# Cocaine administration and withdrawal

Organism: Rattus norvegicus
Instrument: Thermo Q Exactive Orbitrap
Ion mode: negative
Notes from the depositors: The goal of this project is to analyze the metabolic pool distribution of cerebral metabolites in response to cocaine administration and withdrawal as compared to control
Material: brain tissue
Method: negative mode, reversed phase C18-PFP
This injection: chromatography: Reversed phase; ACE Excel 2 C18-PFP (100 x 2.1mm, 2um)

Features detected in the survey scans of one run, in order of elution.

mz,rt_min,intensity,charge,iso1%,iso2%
259.2,1.51,1.2e4,-,-,-
302.1,1.51,1.0e4,-,-,-
229.1,1.51,7.1e3,-,-,-
612.2,1.51,5.0e3,-,-,-
257.1,1.52,2.9e4,-,-,-
476.2,1.52,1.9e4,1,26,-
755.9,1.52,1.3e4,-,-,-
228.1,1.52,8.9e3,-,-,-
882.1,1.52,7.5e3,-,-,-
305.2,1.52,6.6e3,-,-,-
389.1,1.52,6.3e3,-,-,-
812.1,1.52,2.5e4,1,32,-
736.1,1.52,2.3e4,1,41,18
451.0,1.52,1.9e4,-,-,-
972.9,1.52,1.7e4,1,29,-
503.1,1.52,1.5e4,1,21,12
627.1,1.52,1.1e4,1,35,-
606.1,1.52,8.4e3,1,49,-
605.2,1.52,6.0e3,-,-,-
833.2,1.52,5.9e3,-,-,-
111.1,1.52,5.5e3,-,-,-
567.2,1.53,3.0e4,1,23,-
835.1,1.53,2.5e4,1,32,-
681.1,1.53,1.7e4,1,27,-
712.0,1.53,9.9e3,-,-,-
135.0,1.54,3.4e4,1,12,-
330.1,1.54,2.6e4,1,23,-
543.0,1.54,2.4e4,-,-,-
444.2,1.54,1.3e4,-,-,-
865.7,1.54,1.0e4,1,47,-
598.9,1.54,6.8e3,-,-,-
859.0,1.55,2.1e4,1,48,-
420.2,1.55,1.8e4,-,-,-
964.7,1.55,9.9e3,-,-,-
264.1,1.55,7.6e3,1,21,-
986.9,1.55,5.3e3,1,78,-
229.0,1.56,1.1e4,1,26,-
568.2,1.56,7.9e3,1,34,-
761.0,1.57,3.1e4,1,39,-
372.1,1.57,2.6e4,1,19,-
591.2,1.57,2.1e4,1,29,9
663.8,1.57,2.0e4,-,-,-
753.1,1.57,1.6e4,-,-,-
393.1,1.57,1.4e4,-,-,-
713.2,1.57,9.3e3,-,-,-
810.1,1.57,8.6e3,-,-,-
634.1,1.57,7.0e3,-,-,-
478.1,1.57,5.4e3,1,35,28
369.1,1.57,3.1e4,1,19,-
243.2,1.57,8.6e3,-,-,-
729.2,1.57,5.5e3,-,-,-
668.0,1.57,5.5e3,1,59,-
287.2,1.57,5.4e3,-,-,-
259.2,1.58,2.2e4,-,-,-
946.0,1.58,1.3e4,1,47,30
126.0,1.58,1.1e4,-,-,-
825.0,1.58,1.0e4,1,58,-
662.9,1.58,8.8e3,-,-,-
343.0,1.58,5.8e3,-,-,-
694.9,1.59,2.3e4,1,38,-
896.0,1.59,1.5e4,1,46,20
978.8,1.59,1.2e4,-,-,-
769.9,1.59,7.1e3,1,22,-
169.3,1.59,7.1e3,-,-,-
694.3,1.59,6.4e3,-,-,-
288.1,1.59,6.1e3,-,-,-
486.0,1.59,5.2e3,-,-,-
650.2,1.59,5.0e3,-,-,-
134.0,1.60,1.3e4,-,-,-
316.1,1.60,1.1e4,-,-,-
587.2,1.60,6.4e3,1,32,-
187.1,1.60,5.2e3,-,-,-
315.1,1.60,4.9e3,-,-,-
383.2,1.61,2.0e4,1,23,-
256.2,1.61,7.8e3,-,-,-
217.1,1.61,5.7e3,-,-,-
251.1,1.61,3.1e4,1,15,-
393.1,1.61,1.6e4,-,-,-
452.1,1.61,1.3e4,1,30,-
435.2,1.61,1.3e4,-,-,-
341.1,1.61,5.9e3,1,36,-
245.0,1.62,1.5e4,-,-,-
419.1,1.62,1.1e4,-,-,-
454.2,1.62,7.2e3,1,46,-
542.2,1.63,1.4e4,-,-,-
677.2,1.63,1.3e4,1,44,-
436.2,1.63,1.3e4,-,-,-
590.1,1.63,8.4e3,-,-,-
434.2,1.63,8.0e3,-,-,-
445.2,1.63,7.3e3,1,47,-
344.1,1.64,2.9e4,1,25,7
619.0,1.64,1.8e4,1,32,12
677.3,1.64,8.4e3,1,68,-
757.9,1.64,5.4e3,-,-,-
581.2,1.64,5.2e3,-,-,-
258.2,1.64,4.9e3,-,-,-
442.2,1.64,4.9e3,-,-,-
484.9,1.65,3.0e4,1,23,-
192.0,1.65,2.5e4,1,14,-
164.1,1.65,2.3e4,-,-,-
262.1,1.65,6.8e3,-,-,-
429.2,1.65,5.3e3,1,40,-
549.1,1.65,5.0e3,-,-,-
437.2,1.65,1.8e4,1,31,-
544.1,1.65,8.0e3,1,48,-
300.2,1.65,6.6e3,-,-,-
488.1,1.65,5.0e3,-,-,-
176.1,1.66,2.2e4,1,11,-
269.1,1.66,1.2e4,1,29,-
175.1,1.66,6.9e3,-,-,-
137.0,1.66,6.7e3,-,-,-
418.2,1.66,5.0e3,-,-,-
250.1,1.67,2.3e4,-,-,-
266.1,1.67,1.2e4,-,-,-
227.2,1.67,1.1e4,-,-,-
520.1,1.67,9.4e3,-,-,-
161.0,1.67,6.8e3,-,-,-
956.4,1.67,6.3e3,-,-,-
461.0,1.67,5.9e3,1,28,-
955.4,1.67,5.6e3,-,-,-
249.2,1.67,5.1e3,-,-,-
400.2,1.68,2.8e4,-,-,-
160.0,1.68,2.3e4,-,-,-
259.1,1.68,2.1e4,1,17,-
475.2,1.68,1.5e4,1,34,20
129.0,1.68,9.5e3,-,-,-
384.2,1.68,7.3e3,-,-,-
622.2,1.68,5.9e3,-,-,-
739.0,1.69,2.6e4,1,41,-
467.0,1.69,1.3e4,1,21,-
635.3,1.69,1.0e4,1,52,24
229.2,1.69,9.4e3,-,-,-
395.2,1.69,6.6e3,-,-,-
391.1,1.69,5.0e3,1,27,-
314.1,1.69,3.0e4,1,21,-
761.3,1.69,1.3e4,1,63,-
684.0,1.69,1.0e4,1,40,15
244.2,1.69,8.6e3,-,-,-
239.2,1.69,8.0e3,-,-,-
738.2,1.69,6.0e3,-,-,-
412.1,1.69,5.6e3,-,-,-
263.1,1.69,5.4e3,-,-,-
641.1,1.69,5.4e3,-,-,-
554.1,1.69,5.0e3,-,-,-
257.2,1.70,2.9e4,-,-,-
256.3,1.70,2.3e4,-,-,-
125.0,1.70,1.2e4,-,-,-
274.1,1.70,9.4e3,-,-,-
454.2,1.70,6.6e3,-,-,-
238.1,1.70,5.9e3,-,-,-
487.2,1.70,5.0e3,-,-,-
258.2,1.71,2.2e4,-,-,-
447.3,1.71,9.5e3,-,-,-
876.2,1.72,5.5e3,1,60,-
410.2,1.73,3.4e4,1,19,-
854.2,1.73,2.6e4,1,59,23
400.2,1.73,2.2e4,1,39,-
288.1,1.73,7.6e3,-,-,-
255.3,1.73,1.1e4,-,-,-
549.2,1.73,8.8e3,1,50,-
469.2,1.73,5.9e3,-,-,-
383.2,1.74,2.9e4,-,-,-
479.2,1.74,4.9e3,-,-,-
562.2,1.75,1.0e4,1,26,-
535.0,1.75,9.0e3,-,-,-
365.1,1.75,8.2e3,-,-,-
513.9,1.75,6.5e3,-,-,-
696.1,1.75,5.4e3,-,-,-
693.8,1.76,5.5e3,1,56,-
544.0,1.76,5.1e3,-,-,-
313.1,1.76,3.4e4,-,-,-
257.0,1.76,2.2e4,-,-,-
560.0,1.76,1.0e4,1,47,-
542.0,1.76,8.6e3,1,33,-
524.0,1.76,6.0e3,-,-,-
740.9,1.76,5.3e3,-,-,-
719.3,1.76,5.2e3,-,-,-
501.0,1.76,5.1e3,-,-,-
352.1,1.77,6.7e3,-,-,-
200.2,1.77,5.7e3,-,-,-
202.2,1.78,3.2e4,1,17,-
899.9,1.78,2.7e4,1,89,-
130.1,1.78,1.5e4,-,-,-
458.3,1.78,1.3e4,-,-,-
977.0,1.78,1.2e4,1,71,-
467.0,1.78,9.3e3,-,-,-
190.1,1.78,8.2e3,-,-,-
493.1,1.78,6.8e3,1,31,27
685.3,1.78,6.3e3,1,51,-
607.2,1.79,3.4e4,1,36,-
609.3,1.79,2.6e4,1,20,-
390.1,1.79,2.1e4,1,13,13
593.3,1.79,1.2e4,-,-,-
751.2,1.79,8.1e3,-,-,-
551.0,1.79,7.2e3,1,58,-
355.2,1.79,6.7e3,-,-,-
939.9,1.79,6.2e3,-,-,-
258.2,1.79,1.7e4,-,-,-
600.1,1.79,8.3e3,1,56,26
623.2,1.79,7.6e3,1,47,-
916.1,1.79,6.9e3,1,43,-
924.3,1.79,6.8e3,-,-,-
705.0,1.79,6.6e3,1,58,-
531.2,1.79,6.5e3,-,-,-
923.2,1.79,5.1e3,-,-,-
522.2,1.79,5.0e3,-,-,-
596.2,1.80,4.9e3,1,43,-
187.2,1.81,8.7e3,-,-,-
428.2,1.81,6.6e3,-,-,-
419.2,1.82,9.7e3,-,-,-
153.1,1.82,9.0e3,-,-,-
637.0,1.82,7.2e3,1,44,-
654.0,1.82,5.5e3,-,-,-
443.2,1.83,1.5e4,-,-,-
444.2,1.83,1.2e4,-,-,-
653.1,1.83,5.7e3,-,-,-
436.2,1.83,1.9e4,1,22,-
454.2,1.83,1.5e4,-,-,-
592.9,1.83,1.2e4,1,44,-
374.2,1.83,5.3e3,-,-,-
615.1,1.83,5.1e3,-,-,-
759.1,1.84,1.5e4,-,-,-
341.1,1.84,1.4e4,1,26,20
270.0,1.84,1.2e4,1,25,-
386.1,1.84,6.9e3,-,-,-
536.2,1.85,1.2e4,-,-,-
304.2,1.85,5.4e3,-,-,-
272.1,1.86,1.8e4,1,21,-
352.1,1.86,1.6e4,1,26,-
286.1,1.86,1.6e4,1,25,17
382.2,1.86,6.5e3,-,-,-
381.2,1.86,5.3e3,-,-,-
285.0,1.87,2.1e4,-,-,-
125.0,1.87,1.0e4,-,-,-
356.1,1.87,9.9e3,-,-,-
284.2,1.87,6.6e3,-,-,-
228.2,1.87,5.1e3,-,-,-
241.0,1.88,2.6e4,-,-,-
499.3,1.88,1.7e4,1,26,-
492.3,1.88,8.3e3,-,-,-
488.2,1.88,7.0e3,-,-,-
376.2,1.88,6.3e3,-,-,-
349.2,1.88,6.0e3,-,-,-
331.1,1.89,1.4e4,-,-,-
296.2,1.89,1.1e4,-,-,-
239.1,1.89,1.0e4,-,-,-
385.2,1.89,9.7e3,-,-,-
332.2,1.89,8.9e3,-,-,-
491.3,1.89,7.9e3,-,-,-
560.3,1.89,7.0e3,1,54,-
529.2,1.89,5.5e3,-,-,-
307.1,1.89,5.3e3,-,-,-
753.3,1.89,5.3e3,-,-,-
256.2,1.89,5.0e3,-,-,-
229.1,1.89,5.0e3,-,-,-
405.2,1.89,4.9e3,-,-,-
218.1,1.89,3.2e4,1,23,-
551.2,1.89,2.2e4,1,27,11
367.3,1.89,2.1e4,-,-,-
540.4,1.89,2.0e4,-,-,-
215.2,1.89,1.9e4,-,-,-
187.1,1.89,1.4e4,-,-,-
344.3,1.89,1.3e4,-,-,-
541.5,1.89,1.2e4,1,55,-
596.4,1.89,1.2e4,-,-,-
231.2,1.89,1.2e4,-,-,-
714.4,1.89,8.4e3,-,-,-
315.2,1.89,8.4e3,-,-,-
154.1,1.89,8.3e3,-,-,-
387.2,1.89,7.5e3,-,-,-
457.1,1.89,6.2e3,-,-,-
456.3,1.89,6.1e3,-,-,-
388.1,1.89,5.9e3,-,-,-
383.3,1.89,5.2e3,-,-,-
249.1,1.90,2.9e4,1,29,-
521.2,1.90,2.6e4,1,40,-
245.1,1.90,2.3e4,1,14,10
476.2,1.90,7.0e3,-,-,-
259.2,1.90,6.3e3,-,-,-
170.2,1.90,6.3e3,-,-,-
360.1,1.91,1.6e4,-,-,-
240.1,1.91,1.3e4,-,-,-
506.1,1.91,1.1e4,-,-,-
359.2,1.91,8.8e3,-,-,-
379.2,1.91,8.4e3,-,-,-
523.2,1.91,8.0e3,-,-,-
364.1,1.91,6.7e3,-,-,-
646.9,1.91,6.3e3,-,-,-
524.3,1.91,6.3e3,-,-,-
910.1,1.91,5.5e3,1,50,-
210.0,1.92,1.5e4,1,13,-
254.0,1.92,1.1e4,-,-,-
536.2,1.92,7.1e3,-,-,-
192.1,1.92,6.7e3,-,-,-
691.3,1.92,6.0e3,-,-,-
298.2,1.92,5.4e3,-,-,-
738.0,1.92,5.3e3,-,-,-
739.2,1.92,4.9e3,-,-,-
351.1,1.92,1.8e4,-,-,-
438.3,1.92,1.1e4,-,-,-
308.2,1.92,1.0e4,1,23,-
517.3,1.92,1.0e4,-,-,-
147.1,1.92,9.7e3,-,-,-
314.2,1.92,8.9e3,-,-,-
572.2,1.92,8.1e3,-,-,-
556.2,1.92,7.8e3,-,-,-
537.2,1.92,7.4e3,-,-,-
448.5,1.92,5.5e3,-,-,-
902.1,1.92,5.5e3,-,-,-
242.1,1.92,5.5e3,-,-,-
262.1,1.92,5.3e3,-,-,-
325.2,1.92,5.2e3,-,-,-
720.0,1.92,5.1e3,-,-,-
495.4,1.92,5.1e3,-,-,-
781.0,1.92,5.1e3,-,-,-
449.2,1.92,5.1e3,-,-,-
473.3,1.92,5.0e3,-,-,-
514.1,1.92,5.0e3,-,-,-
201.1,1.92,5.0e3,-,-,-
293.1,1.93,1.9e4,1,20,-
322.2,1.93,1.5e4,-,-,-
563.2,1.93,1.2e4,1,44,-
335.2,1.93,1.0e4,1,34,-
375.2,1.93,8.6e3,-,-,-
518.3,1.93,8.4e3,-,-,-
417.2,1.93,6.8e3,-,-,-
487.0,1.93,6.4e3,-,-,-
295.3,1.93,6.2e3,-,-,-
703.2,1.93,5.4e3,-,-,-
605.4,1.93,5.1e3,-,-,-
926.0,1.94,5.2e3,-,-,-
722.2,1.94,5.1e3,-,-,-
862.1,1.95,9.2e3,1,60,-
358.1,1.95,3.2e4,-,-,-
459.2,1.95,9.2e3,1,33,-
576.1,1.95,6.1e3,-,-,-
862.5,1.96,1.0e4,-,-,-
644.1,1.96,8.1e3,-,-,-
430.2,1.96,6.1e3,-,-,-
557.2,1.96,5.9e3,-,-,-
606.2,1.96,4.9e3,-,-,-
134.0,1.97,3.2e4,-,-,-
533.0,1.97,2.6e4,1,28,16
541.2,1.97,1.2e4,-,-,-
350.1,1.97,1.0e4,-,-,-
555.2,1.97,9.6e3,-,-,-
306.2,1.97,9.5e3,-,-,-
361.1,1.97,6.7e3,-,-,-
278.2,1.97,5.6e3,-,-,-
884.0,1.97,5.5e3,-,-,-
312.1,1.97,5.3e3,-,-,-
628.0,1.97,4.9e3,-,-,-
823.1,1.98,1.1e4,-,-,-
842.4,1.98,7.7e3,1,75,-
300.2,1.98,6.4e3,-,-,-
186.1,1.98,5.4e3,-,-,-
129.0,1.99,7.5e3,-,-,-
461.2,1.99,5.0e3,-,-,-
194.1,1.99,2.7e4,1,15,-
477.2,1.99,1.4e4,1,26,-
702.2,1.99,9.8e3,1,40,-
251.2,2.00,1.0e4,-,-,-
592.2,2.01,3.5e4,1,32,10
694.5,2.01,2.0e4,1,62,-
725.3,2.01,5.7e3,-,-,-
178.1,2.02,1.2e4,-,-,-
590.3,2.02,1.2e4,-,-,-
609.2,2.02,5.4e3,-,-,-
313.1,2.03,2.8e4,1,21,-
514.0,2.03,4.9e3,-,-,-
416.1,2.03,3.1e4,1,25,-
179.1,2.04,2.6e4,1,14,-
173.0,2.04,1.8e4,-,-,-
311.1,2.04,1.5e4,-,-,-
438.0,2.04,1.5e4,1,31,-
257.4,2.04,1.1e4,-,-,-
135.0,2.04,1.1e4,-,-,-
810.2,2.04,1.1e4,-,-,-
116.0,2.04,8.4e3,-,-,-
406.2,2.04,7.3e3,1,40,-
331.1,2.04,5.8e3,-,-,-
935.1,2.04,5.6e3,-,-,-
754.1,2.05,3.2e4,1,45,14
930.1,2.05,1.5e4,1,40,-
411.2,2.05,1.3e4,1,40,-
776.2,2.05,1.3e4,-,-,-
493.9,2.05,1.1e4,-,-,-
622.1,2.05,9.7e3,-,-,-
430.2,2.05,6.1e3,-,-,-
692.1,2.05,5.1e3,-,-,-
540.2,2.06,2.6e4,1,28,26
337.1,2.06,1.2e4,1,24,17
616.2,2.06,1.0e4,-,-,-
564.1,2.06,8.5e3,-,-,-
556.2,2.06,5.3e3,-,-,-
182.1,2.06,1.7e4,-,-,-
502.1,2.06,1.7e4,1,29,-
315.2,2.06,1.3e4,-,-,-
728.4,2.06,7.7e3,1,58,-
138.1,2.06,5.6e3,-,-,-
